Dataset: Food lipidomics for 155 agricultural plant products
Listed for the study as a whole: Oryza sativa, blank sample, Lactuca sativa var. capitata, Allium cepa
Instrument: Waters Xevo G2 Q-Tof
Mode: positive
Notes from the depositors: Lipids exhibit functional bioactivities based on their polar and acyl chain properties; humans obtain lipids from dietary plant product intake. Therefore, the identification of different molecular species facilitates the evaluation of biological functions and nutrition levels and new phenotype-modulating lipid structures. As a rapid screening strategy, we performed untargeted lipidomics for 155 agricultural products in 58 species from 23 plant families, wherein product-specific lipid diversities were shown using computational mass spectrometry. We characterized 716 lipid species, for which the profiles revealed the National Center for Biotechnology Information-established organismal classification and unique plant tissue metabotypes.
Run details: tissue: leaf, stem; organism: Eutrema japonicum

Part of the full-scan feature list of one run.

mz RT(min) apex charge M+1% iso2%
449.336 5.88 5.1e2 - - -
869.682 5.88 4.6e2 - - -
640.583 5.88 3.1e2 - - -
761.213 5.89 9.7e2 1 45 -
759.553 5.89 6.6e2 - - -
832.709 5.89 3.4e2 - - -
654.625 5.89 3.2e2 - - -
909.737 5.90 7.8e2 - - -
901.549 5.90 6.9e2 - - -
680.658 5.90 4.6e2 - - -
902.520 5.90 4.3e2 - - -
924.737 5.90 3.8e2 - - -
868.685 5.91 9.4e2 - - -
575.504 5.91 5.8e2 - - -
757.558 5.92 9.6e2 - - -
149.931 5.92 5.5e2 - - -
688.619 5.92 3.9e2 - - -
570.433 5.92 3.5e2 - - -
301.212 5.92 3.4e2 - - -
868.671 5.93 1.1e3 - - -
573.485 5.93 9.9e2 - - -
715.500 5.93 9.2e2 - - -
155.115 5.93 4.9e2 - - -
1047.784 5.93 4.4e2 - - -
787.593 5.93 3.6e2 - - -
279.158 5.93 3.5e2 - - -
781.554 5.93 3.0e2 - - -
800.658 5.94 9.7e2 - - -
886.697 5.94 4.1e2 - - -
715.423 5.94 3.8e2 - - -
889.505 5.94 3.7e2 - - -
724.685 5.95 1.2e3 - - -
725.700 5.95 6.2e2 - - -
898.728 5.95 3.7e2 - - -
693.444 5.96 1.0e3 - - -
893.523 5.96 7.8e2 - - -
862.648 5.96 7.3e2 - - -
780.539 5.96 6.8e2 - - -
1008.712 5.96 1.1e3 1 34 -
1044.805 5.96 9.4e2 - - -
1043.771 5.96 8.3e2 - - -
596.478 5.96 5.5e2 - - -
128.109 5.96 2.9e2 - - -
678.536 5.97 9.9e2 - - -
1007.710 5.97 9.8e2 - - -
1044.792 5.97 9.2e2 - - -
895.557 5.97 8.4e2 - - -
908.729 5.97 7.7e2 - - -
839.659 5.97 7.6e2 - - -
1046.800 5.97 7.5e2 1 53 -
887.521 5.97 4.6e2 - - -
786.592 5.97 4.4e2 - - -
843.639 5.97 3.7e2 - - -
1023.686 5.97 3.6e2 1 77 -
779.544 5.98 1.0e3 - - -
692.512 5.98 7.5e2 - - -
869.670 5.98 6.0e2 - - -
713.479 5.98 4.8e2 - - -
188.955 5.98 4.1e2 - - -
913.688 5.99 1.2e3 - - -
783.574 5.99 7.9e2 - - -
697.481 5.99 6.8e2 - - -
824.643 5.99 6.8e2 - - -
1072.795 5.99 4.7e2 - - -
827.617 5.99 4.5e2 - - -
699.499 5.99 3.3e2 - - -
697.461 6.01 1.1e3 - - -
868.686 6.01 9.7e2 - - -
954.734 6.01 7.2e2 1 85 -
1043.807 6.01 6.4e2 - - -
190.960 6.01 6.4e2 - - -
599.497 6.01 6.1e2 - - -
167.034 6.01 3.0e2 - - -
780.547 6.02 1.3e3 - - -
896.657 6.02 8.3e2 - - -
698.253 6.02 8.3e2 - - -
860.736 6.02 7.1e2 - - -
783.640 6.02 6.0e2 - - -
575.510 6.02 5.5e2 - - -
1464.915 6.02 5.1e2 - - -
601.516 6.02 4.7e2 - - -
785.580 6.02 3.9e2 - - -
718.526 6.02 3.6e2 - - -
595.473 6.04 1.1e3 - - -
384.374 6.04 1.1e3 - - -
823.644 6.04 9.4e2 - - -
550.517 6.04 9.1e2 - - -
748.609 6.04 7.3e2 - - -
147.935 6.04 6.8e2 - - -
883.704 6.04 6.8e2 - - -
592.539 6.04 5.9e2 - - -
597.483 6.04 3.9e2 - - -
378.835 6.04 3.9e2 - - -
673.477 6.04 3.0e2 - - -
564.536 6.07 9.3e2 - - -
747.601 6.07 8.0e2 - - -
872.727 6.07 7.0e2 - - -
579.550 6.07 6.8e2 - - -
455.846 6.07 6.3e2 - - -
575.499 6.07 6.2e2 - - -
